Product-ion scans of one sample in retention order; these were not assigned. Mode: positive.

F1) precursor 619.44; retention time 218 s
mz,intensity
158.96,7
226.96,6
237.15,6
263.12,7
293.21,7
299.91,6
303.16,7
315.06,8
335.09,7
349.27,8
498.89,7
579.51,8
581.48,6
614.11,6
616.35,6
617.27,4
617.39,16
617.59,7
619.31,6
619.44,100

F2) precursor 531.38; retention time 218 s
mz,intensity
159.01,8
161.02,7
162.12,10
177.11,9
226.95,19
227.96,8
228.96,10
235.14,9
245.95,9
286.32,10
331.32,7
455.32,7
465.33,8
472.22,8
487.31,10
497.32,9
509.64,10
529.31,11
531.38,100
531.50,16
531.56,8
531.74,7

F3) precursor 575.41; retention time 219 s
mz,intensity
203.18,7
226.95,6
242.93,6
244.92,6
277.18,5
321.20,5
357.27,6
371.16,5
494.57,7
540.35,7
556.40,5
557.38,6
560.61,5
572.33,6
573.39,7
573.60,5
573.64,5
575.07,6
575.28,5
575.41,100
575.56,6
575.61,6

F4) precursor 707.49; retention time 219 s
mz,intensity
158.97,6
165.13,8
226.95,12
235.13,6
274.19,7
276.20,7
289.11,6
334.86,7
355.29,6
430.91,7
437.14,6
467.55,6
494.55,6
507.13,6
543.28,6
575.26,6
662.74,6
676.46,8
703.41,6
705.06,6
705.50,11
707.49,100

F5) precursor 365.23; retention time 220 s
mz,intensity
84.30,2
131.90,1
158.96,9
226.95,7
228.98,2
235.13,2
239.96,1
261.18,5
262.18,2
279.19,9
279.23,2
280.19,4
282.21,1
286.31,3
287.33,1
321.21,11
322.21,5
323.21,1
363.19,2
363.24,2
365.23,100
365.40,2

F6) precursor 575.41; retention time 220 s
mz,intensity
243.03,5
265.08,4
267.84,6
362.92,4
371.16,5
411.20,4
414.53,5
439.15,5
440.16,4
492.23,4
494.54,5
530.35,4
530.40,4
557.11,4
565.09,5
567.25,4
572.22,3
572.36,3
573.28,5
573.35,4
573.57,5
575.41,100

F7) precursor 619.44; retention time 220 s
mz,intensity
158.96,4
186.01,5
200.95,4
212.98,5
219.16,6
226.95,5
243.95,7
349.03,5
385.17,6
402.84,5
409.16,5
414.88,5
419.26,5
430.92,5
466.52,6
577.38,5
617.39,11
617.44,8
619.05,5
619.44,100
619.54,5
619.68,4

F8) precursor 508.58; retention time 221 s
mz,intensity
78.83,8
95.08,7
172.11,7
256.30,8
270.32,9
371.17,7
374.03,7
379.18,9
389.17,10
439.16,14
441.17,7
451.26,9
457.40,7
464.50,8
465.18,8
480.83,7
504.84,8
506.28,15
508.33,13
508.58,100
508.68,8
508.89,9

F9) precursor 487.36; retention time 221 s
mz,intensity
148.09,6
188.11,6
216.92,6
226.95,6
236.17,5
280.89,6
301.13,5
308.91,5
362.93,8
365.94,6
449.45,6
485.13,5
485.30,9
485.36,11
485.80,7
487.12,6
487.27,8
487.36,100
487.51,6

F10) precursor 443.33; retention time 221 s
mz,intensity
95.09,9
142.08,10
158.10,9
236.91,8
266.92,10
280.19,12
299.26,8
313.27,8
327.20,8
387.23,9
403.26,7
409.77,8
426.34,7
428.39,10
441.28,8
443.34,100
443.41,17

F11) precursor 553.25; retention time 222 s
mz,intensity
133.10,3
159.10,2
216.93,3
225.04,2
226.96,2
227.95,2
285.13,2
372.25,2
373.12,2
375.95,2
419.18,4
445.28,2
455.51,2
487.36,2
495.29,2
505.10,2
550.56,2
550.62,2
551.35,3
553.07,3
553.26,100
553.34,2

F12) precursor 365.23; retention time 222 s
mz,intensity
95.09,7
106.04,4
158.96,15
159.97,5
196.80,4
226.95,17
261.18,10
262.19,4
279.19,19
280.20,8
285.15,6
286.30,3
294.95,4
299.14,4
321.20,35
321.24,4
322.21,12
360.65,4
362.38,4
363.22,3
363.25,4
365.23,100

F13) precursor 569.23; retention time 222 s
mz,intensity
158.96,11
174.84,5
226.95,40
277.21,6
294.93,4
354.37,5
362.92,19
430.91,3
431.92,4
432.93,6
434.88,5
437.15,3
461.76,6
498.91,7
499.35,7
523.36,5
536.27,6
553.28,5
555.40,6
567.37,4
569.23,100
569.31,8

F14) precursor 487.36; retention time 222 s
mz,intensity
104.57,6
146.10,8
159.09,6
216.94,7
218.07,6
226.95,5
277.15,8
284.90,6
352.91,5
362.94,5
363.92,7
384.22,6
394.68,6
419.28,5
453.29,5
485.11,5
485.34,5
487.10,5
487.29,5
487.36,100
487.51,4

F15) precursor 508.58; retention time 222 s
mz,intensity
84.96,10
135.10,8
169.92,9
223.02,10
226.94,9
234.91,8
306.89,10
327.20,10
371.16,10
442.19,8
442.88,9
466.30,8
470.95,8
475.30,8
504.82,10
505.32,9
505.39,8
506.32,10
508.33,11
508.43,10
508.49,9
508.58,100

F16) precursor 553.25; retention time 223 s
mz,intensity
142.94,8
199.11,7
201.16,7
222.47,9
235.14,9
256.26,7
294.11,7
367.04,9
416.18,7
419.18,12
420.18,8
458.90,6
473.35,7
493.35,7
516.78,8
519.33,9
520.34,7
550.63,18
550.98,6
551.37,7
551.49,9
553.25,100

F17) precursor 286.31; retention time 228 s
mz,intensity
59.72,1
86.94,1
103.08,2
113.13,1
117.09,2
130.97,1
139.12,1
141.16,2
174.16,1
191.18,2
195.17,1
201.19,1
202.18,1
215.20,2
215.89,1
228.17,1
230.15,2
231.55,2
268.30,1
284.30,6
284.33,24
286.31,100

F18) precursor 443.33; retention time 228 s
mz,intensity
107.97,5
111.12,7
122.10,7
158.84,7
160.09,5
163.11,6
283.32,7
287.31,6
307.26,6
329.25,6
357.81,6
372.15,5
430.10,7
431.85,7
441.30,27
441.37,6
443.23,8
443.34,100

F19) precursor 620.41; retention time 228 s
mz,intensity
152.05,47
158.96,31
169.12,31
226.95,71
229.11,47
237.11,50
274.26,31
340.36,39
400.90,34
419.03,32
503.06,31
522.60,32
522.78,38
553.26,41
554.26,61
556.85,31
600.42,34
604.60,33
617.03,32
617.37,44
617.52,38
620.45,100

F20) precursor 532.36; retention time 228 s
mz,intensity
56.04,26
119.08,16
133.06,20
144.77,16
158.96,14
226.95,48
231.13,16
263.12,17
323.23,21
328.08,16
354.89,17
363.99,20
397.31,17
453.16,16
454.49,20
497.32,17
497.82,19
529.56,11
530.41,21
530.54,27
532.28,19
532.39,100

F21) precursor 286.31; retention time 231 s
mz,intensity
104.86,1
111.12,1
123.12,1
135.12,1
144.09,1
148.93,1
155.10,1
189.16,1
217.15,1
220.93,2
224.15,1
225.11,1
262.27,1
268.30,1
276.15,1
284.17,1
284.26,1
284.29,1
284.33,11
286.27,1
286.31,100
286.53,1

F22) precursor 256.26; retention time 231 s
mz,intensity
109.10,2
118.83,3
120.96,3
136.86,3
186.18,3
239.13,2
256.23,3
256.26,100
256.50,4

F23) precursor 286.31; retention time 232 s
mz,intensity
48.08,1
62.12,1
109.10,1
113.13,2
123.12,1
159.13,1
189.17,1
197.91,2
216.92,1
216.97,1
243.89,2
249.20,2
249.54,2
251.13,1
253.01,1
259.90,2
261.90,1
275.39,1
284.33,12
286.16,1
286.27,1
286.31,100

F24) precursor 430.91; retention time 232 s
mz,intensity
105.14,9
158.96,15
177.13,8
226.95,100
228.95,11
294.96,6
311.25,8
320.86,10
351.31,7
353.26,7
394.76,8
401.29,9
428.25,7
428.30,13
429.25,8
429.31,24
431.22,7
431.27,11
431.31,8

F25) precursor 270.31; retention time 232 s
mz,intensity
158.96,7
171.01,5
215.10,6
228.23,7
270.31,100

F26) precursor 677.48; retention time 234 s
mz,intensity
137.06,6
184.88,6
195.12,6
208.94,5
226.95,15
228.95,6
236.25,6
242.93,6
263.12,8
289.91,6
336.93,9
370.20,7
404.92,7
466.52,7
530.76,6
540.88,8
565.12,7
656.36,6
674.68,6
675.57,6
677.48,100
677.58,7

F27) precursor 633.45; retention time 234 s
mz,intensity
90.97,5
158.97,11
226.95,10
262.18,4
271.90,6
289.13,5
352.89,5
362.92,9
369.30,4
419.23,6
430.91,26
522.80,4
541.74,6
562.84,6
565.14,5
570.87,5
599.89,5
631.27,6
631.42,15
631.58,5
633.36,5
633.45,100

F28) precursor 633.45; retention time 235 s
mz,intensity
158.96,11
226.95,20
248.24,5
262.17,5
296.99,5
311.32,6
362.92,25
430.91,17
430.97,6
431.93,5
434.27,6
495.19,5
498.92,5
505.30,6
566.90,5
577.36,5
613.49,5
630.40,7
630.53,5
631.41,7
633.45,100
633.53,10

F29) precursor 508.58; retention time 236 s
mz,intensity
90.98,7
158.97,9
243.29,9
256.30,10
272.25,7
285.30,7
306.89,8
362.92,6
370.88,8
371.27,7
405.66,6
423.26,7
439.14,6
452.39,6
453.20,7
455.32,7
471.10,7
505.98,10
506.80,6
508.33,15
508.58,100
508.81,6

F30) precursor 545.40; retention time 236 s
mz,intensity
177.10,7
193.99,7
271.14,5
274.88,7
320.11,6
377.09,5
408.34,6
465.47,6
478.13,5
478.25,5
479.30,5
542.55,4
543.34,5
543.39,5
543.58,5
545.40,100
545.57,5

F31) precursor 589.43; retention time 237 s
mz,intensity
124.76,6
218.08,6
226.96,10
230.94,7
263.12,6
292.20,6
345.07,6
385.17,6
398.90,8
412.24,7
421.38,6
426.20,6
439.85,6
456.83,14
472.96,9
524.37,7
534.61,6
562.85,6
572.47,8
587.56,6
589.27,6
589.43,100

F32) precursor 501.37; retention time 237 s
mz,intensity
151.16,7
158.96,20
161.02,7
162.90,7
226.95,57
227.96,10
231.13,8
252.88,7
301.18,7
305.12,5
320.86,6
362.92,5
395.22,7
442.30,7
458.33,6
463.18,6
488.08,8
497.83,9
498.35,7
498.58,6
501.38,100
501.45,6

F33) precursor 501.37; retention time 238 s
mz,intensity
133.09,2
153.37,2
158.96,10
166.08,2
184.88,4
210.61,3
226.95,52
227.96,4
269.20,2
297.20,2
299.16,2
318.26,2
320.86,3
362.92,7
430.94,2
463.19,2
466.80,2
468.81,2
499.40,2
501.23,2
501.38,100
501.51,3

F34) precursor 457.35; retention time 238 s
mz,intensity
153.17,5
172.05,6
200.05,6
248.03,6
252.89,7
310.35,6
364.46,6
377.86,4
419.44,5
424.23,4
425.23,5
437.32,6
443.36,5
454.27,7
454.34,6
457.27,9
457.35,100

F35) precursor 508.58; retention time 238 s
mz,intensity
140.14,6
158.96,5
194.11,5
226.95,9
230.93,5
251.64,4
252.13,4
256.26,5
271.33,5
352.89,5
430.90,4
438.29,5
439.32,8
439.36,5
440.33,5
444.88,5
466.64,4
505.49,8
506.59,5
508.58,100
508.64,6
508.96,5

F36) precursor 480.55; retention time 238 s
mz,intensity
226.22,9
228.27,8
330.66,7
353.25,7
392.26,7
407.78,9
439.32,5
441.32,8
456.17,7
477.35,6
478.23,32
478.33,9
478.53,7
478.79,7
480.23,21
480.50,7
480.55,100

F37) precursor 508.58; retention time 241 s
mz,intensity
97.61,7
158.96,7
174.01,6
174.95,7
184.89,7
207.09,6
235.10,6
252.14,6
257.30,7
270.31,10
284.29,7
337.93,6
426.14,8
439.25,9
440.31,7
443.15,6
475.30,6
505.83,6
506.32,6
506.53,10
506.57,13
508.58,100

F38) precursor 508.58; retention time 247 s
mz,intensity
110.07,6
226.95,6
227.18,6
265.10,5
272.32,6
284.39,6
306.90,9
370.01,6
371.16,6
374.99,6
411.10,8
427.20,5
439.17,5
440.16,6
463.25,6
475.33,6
495.42,6
506.28,9
506.55,6
506.59,10
508.35,8
508.58,100

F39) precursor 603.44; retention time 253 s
mz,intensity
170.08,7
184.88,6
226.95,8
230.01,6
294.94,6
306.90,6
352.83,6
362.93,7
378.18,7
465.20,7
600.37,7
600.45,7
601.38,6
603.44,100
603.57,8

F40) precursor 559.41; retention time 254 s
mz,intensity
158.97,8
162.25,6
226.95,10
278.15,5
294.95,6
311.30,8
352.90,6
352.94,6
449.42,5
467.53,6
552.39,8
556.35,7
557.34,5
557.46,5
559.13,12
559.42,100
559.55,7

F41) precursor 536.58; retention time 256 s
mz,intensity
312.24,7
323.15,8
336.93,13
396.41,8
404.93,20
431.94,6
436.26,7
487.81,8
529.87,9
533.33,9
533.83,10
534.35,17
534.39,9
534.84,8
536.27,10
536.57,100
536.61,32

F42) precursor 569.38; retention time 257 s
mz,intensity
73.12,8
158.96,21
159.96,7
212.11,7
226.95,74
227.95,12
228.97,8
236.13,7
282.87,7
294.94,23
310.22,7
336.26,8
346.13,8
362.93,71
388.24,7
430.91,26
431.91,19
432.93,13
487.97,7
566.58,13
567.44,6
569.38,100

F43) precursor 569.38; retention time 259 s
mz,intensity
104.38,4
158.96,13
175.35,6
188.61,5
216.92,9
226.95,45
227.96,6
294.94,14
298.91,4
310.31,5
362.92,23
363.92,5
430.92,36
431.91,9
437.15,5
437.18,5
498.90,5
512.07,4
534.82,5
553.43,4
566.59,5
569.38,100

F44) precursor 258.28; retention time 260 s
mz,intensity
98.10,3
111.12,3
133.11,3
138.64,2
161.13,2
165.13,3
180.95,3
188.98,3
189.16,2
189.98,2
190.16,2
208.17,3
215.22,3
228.64,3
234.05,2
235.89,2
238.26,2
256.26,71
258.20,3
258.28,100

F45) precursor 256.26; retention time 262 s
mz,intensity
48.57,2
83.28,2
106.64,2
135.24,2
165.16,2
170.02,2
183.19,2
208.63,2
233.00,2
236.05,2
238.25,3
243.64,2
256.26,100
256.60,1

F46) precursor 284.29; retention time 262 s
mz,intensity
102.09,6
177.16,5
219.17,6
282.27,6
284.29,100

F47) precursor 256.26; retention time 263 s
mz,intensity
85.21,2
109.49,2
135.12,3
139.92,2
168.39,2
236.11,2
238.25,2
256.26,100
256.65,2

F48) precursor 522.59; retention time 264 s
mz,intensity
221.20,2
226.95,3
233.07,2
255.28,2
270.32,2
320.88,2
368.90,2
385.22,2
388.86,2
409.37,2
414.88,2
416.03,2
416.90,2
424.35,2
430.63,2
473.83,2
488.15,2
498.02,2
520.33,2
520.57,3
522.37,2
522.60,100

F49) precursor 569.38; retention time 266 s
mz,intensity
158.97,32
159.97,7
161.02,14
226.95,52
227.95,7
230.09,8
294.94,11
362.93,26
362.98,7
363.93,7
430.91,16
432.93,8
457.25,8
458.02,7
503.83,8
504.32,7
523.44,7
524.31,7
524.34,9
569.31,10
569.38,100
569.54,7

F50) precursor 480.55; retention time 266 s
mz,intensity
140.96,3
231.19,3
249.13,5
256.29,3
368.85,3
369.20,7
381.33,3
389.16,3
415.25,3
441.29,6
463.35,3
465.51,3
478.23,15
478.41,2
478.53,4
480.23,7
480.43,3
480.46,3
480.55,100
480.67,3

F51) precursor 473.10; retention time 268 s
mz,intensity
116.05,26
172.12,34
174.11,6
185.89,5
200.95,8
263.13,6
268.03,4
270.02,6
286.03,8
287.04,5
288.03,11
336.84,6
336.92,5
351.09,5
362.87,4
384.49,4
408.28,5
417.29,5
471.11,100
471.36,27
473.10,57
473.35,9

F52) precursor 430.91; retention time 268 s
mz,intensity
116.05,6
151.37,8
158.96,21
179.01,7
184.88,6
226.52,6
226.95,100
227.96,6
228.08,7
294.93,6
320.86,10
362.91,6
414.32,7
428.22,6
428.31,4
428.72,6
429.31,9
430.80,6
431.18,11
431.28,7

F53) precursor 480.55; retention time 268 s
mz,intensity
169.19,4
203.05,4
226.96,4
227.26,5
228.27,4
235.14,5
242.28,7
251.16,5
284.31,5
350.34,4
365.18,4
371.16,4
425.26,5
439.13,5
441.13,5
477.29,5
478.24,10
478.52,9
480.23,13
480.33,5
480.55,100
480.69,4

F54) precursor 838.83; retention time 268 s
mz,intensity
89.72,9
158.96,26
226.95,100
294.94,10
352.81,9
362.93,18
363.93,9
422.87,8
423.34,12
430.92,13
466.54,11
498.90,14
522.60,9
540.10,9
566.89,30
567.88,12
634.88,18
635.92,9
702.87,31
770.85,19
838.60,13
838.82,8

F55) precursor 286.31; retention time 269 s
mz,intensity
85.09,1
102.09,1
107.08,1
149.03,1
161.08,1
174.39,1
187.10,1
195.97,1
220.94,1
235.14,1
243.88,1
244.15,1
245.07,1
247.10,1
248.02,1
266.29,1
268.30,2
269.30,1
269.69,1
284.29,12
284.33,3
286.31,100

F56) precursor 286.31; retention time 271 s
mz,intensity
100.08,4
165.12,3
207.13,3
210.11,3
220.94,4
224.22,4
230.38,3
263.32,3
268.30,5
273.14,3
284.30,18
284.33,8
284.37,4
286.31,100

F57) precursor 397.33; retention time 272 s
mz,intensity
139.99,4
140.32,4
147.01,4
174.99,4
195.09,5
226.95,4
285.81,4
330.82,4
342.33,4
355.86,6
376.93,4
395.25,4
397.21,4
397.33,100
397.45,4

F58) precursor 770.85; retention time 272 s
mz,intensity
113.13,10
158.96,13
158.98,9
198.97,10
226.95,100
362.92,20
430.91,29
439.84,10
472.90,8
485.39,10
485.85,10
498.90,9
522.79,8
565.14,8
566.89,27
567.90,8
592.77,12
634.88,20
636.87,10
657.76,8
703.40,9
734.08,11

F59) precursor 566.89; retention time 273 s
mz,intensity
158.96,32
162.94,8
184.89,9
201.09,7
207.06,7
226.95,100
249.86,7
285.15,8
294.94,19
307.98,7
362.93,72
363.93,7
367.31,7
430.91,68
498.89,16
522.58,7
533.36,7
534.83,7
563.39,8
564.62,8
566.58,14
567.27,8

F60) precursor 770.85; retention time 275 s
mz,intensity
128.52,10
133.10,13
158.96,39
201.96,8
226.95,100
294.94,13
295.94,8
362.93,35
430.92,67
431.92,17
498.90,74
499.91,10
500.92,12
508.56,9
566.89,53
634.88,23
693.80,10
705.21,9
705.79,12
767.49,9
770.47,9
770.85,12

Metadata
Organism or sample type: Cyanobacteria
MS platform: maXis
Preparation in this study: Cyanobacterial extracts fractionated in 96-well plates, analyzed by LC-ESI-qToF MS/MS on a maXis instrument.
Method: LC-ESI-qToF MS/MS, maXis
Data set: Cyanobacteria
MassIVE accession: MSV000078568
